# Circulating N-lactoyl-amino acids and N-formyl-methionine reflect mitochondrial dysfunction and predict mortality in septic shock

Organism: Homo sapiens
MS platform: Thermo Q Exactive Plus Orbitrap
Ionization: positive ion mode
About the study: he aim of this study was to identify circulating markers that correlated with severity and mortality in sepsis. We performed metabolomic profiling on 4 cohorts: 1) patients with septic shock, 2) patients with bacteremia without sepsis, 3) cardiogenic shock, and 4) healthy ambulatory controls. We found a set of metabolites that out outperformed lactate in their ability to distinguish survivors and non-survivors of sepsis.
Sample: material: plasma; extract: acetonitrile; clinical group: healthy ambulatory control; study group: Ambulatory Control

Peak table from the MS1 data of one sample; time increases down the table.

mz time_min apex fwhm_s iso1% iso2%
126.055 4.49 7.5e4 10 - -
237.123 4.49 6.9e4 5 - -
120.066 4.49 6.3e4 7 - -
117.102 4.49 5.9e4 15 - -
274.017 4.49 5.2e4 5 - -
364.142 4.49 3.6e4 11 - -
128.082 4.49 3.5e4 6 - -
282.030 4.49 3.3e4 7 - -
199.144 4.49 2.9e4 15 - -
260.053 4.51 9.0e5 9 8 9
204.087 4.51 7.2e5 6 8 -
114.091 4.51 5.4e5 30 7 -
222.097 4.51 4.3e5 7 8 -
186.076 4.51 2.5e5 7 - -
162.076 4.51 2.0e5 5 - -
192.102 4.51 2.0e5 6 - -
138.055 4.51 1.7e5 10 - -
144.066 4.51 1.4e5 9 - -
277.116 4.51 1.2e5 7 - -
415.114 4.51 1.2e5 5 - -
230.139 4.51 1.0e5 6 - -
73.076 4.51 9.2e4 25 - -
184.058 4.51 8.0e4 5 - -
194.102 4.51 7.3e4 9 - -
95.060 4.51 5.9e4 10 - -
96.044 4.51 5.8e4 12 - -
97.065 4.51 5.3e4 11 - -
252.106 4.51 5.2e4 5 - -
98.984 4.51 3.1e4 5 - -
114.055 4.53 7.8e5 4 5 -
132.066 4.53 6.4e5 9 - -
146.081 4.53 6.2e5 5 - -
168.063 4.53 5.5e5 5 - -
154.047 4.53 4.5e5 6 - -
104.103 4.53 3.0e5 9 - -
121.040 4.53 2.5e5 5 - -
104.101 4.53 1.4e5 19 - -
187.058 4.53 6.1e4 6 - -
189.123 4.53 5.5e4 22 - -
279.031 4.53 4.4e4 7 - -
176.029 4.53 4.2e4 6 - -
219.135 4.53 4.1e4 12 - -
321.078 4.53 4.1e4 6 - -
315.087 4.53 3.5e4 7 - -
178.035 4.53 3.5e4 27 - -
360.127 4.53 3.1e4 9 - -
100.051 4.53 3.1e4 7 - -
85.028 4.55 4.3e5 6 - -
162.014 4.55 4.0e5 6 - -
243.139 4.55 1.7e5 6 - -
240.120 4.55 1.1e5 6 - -
220.151 4.55 1.1e5 6 - -
222.155 4.55 8.0e4 5 - -
159.065 4.55 7.1e4 6 - -
74.024 4.55 5.3e4 11 - -
102.055 4.57 6.5e5 6 - -
85.028 4.57 3.5e5 6 - -
365.055 4.57 2.6e5 7 - -
151.058 4.57 2.6e5 7 - -
200.128 4.57 2.2e5 19 13 -
87.026 4.57 2.1e5 7 - -
102.037 4.57 1.3e5 6 - -
172.040 4.57 1.2e5 6 - -
196.018 4.57 8.0e4 7 - -
134.031 4.57 7.7e4 5 - -
423.013 4.57 7.4e4 5 - -
146.027 4.57 6.6e4 7 - -
251.075 4.57 6.0e4 5 - -
188.035 4.57 4.8e4 5 - -
446.135 4.57 4.7e4 13 - -
572.235 4.57 3.9e4 10 - -
246.095 4.59 8.4e5 6 - -
163.053 4.59 6.5e5 5 - -
262.038 4.59 5.6e5 10 - -
306.002 4.59 3.5e5 10 - -
148.114 4.59 2.7e5 10 - -
359.124 4.59 2.5e5 11 - -
430.161 4.59 2.1e5 20 - -
224.113 4.59 1.8e5 6 - -
302.196 4.59 1.8e5 6 - -
433.071 4.59 1.5e5 6 - -
262.069 4.59 1.5e5 5 - -
209.996 4.59 1.2e5 9 - -
133.983 4.59 1.1e5 5 - -
195.113 4.59 1.1e5 5 - -
157.061 4.59 9.5e4 5 - -
147.118 4.59 6.9e4 6 - -
221.167 4.59 6.6e4 6 - -
253.978 4.59 5.9e4 7 - -
386.124 4.59 5.8e4 10 - -
265.116 4.59 4.5e4 10 - -
87.046 4.59 4.4e4 12 - -
105.037 4.59 3.7e4 5 - -
117.066 4.59 3.3e4 61 - -
203.053 4.61 4.0e5 6 - -
251.981 4.61 2.7e5 10 - -
284.020 4.61 1.7e5 5 - -
276.025 4.61 1.2e5 10 - -
234.015 4.61 1.2e5 8 - -
162.113 4.61 7.5e4 11 - -
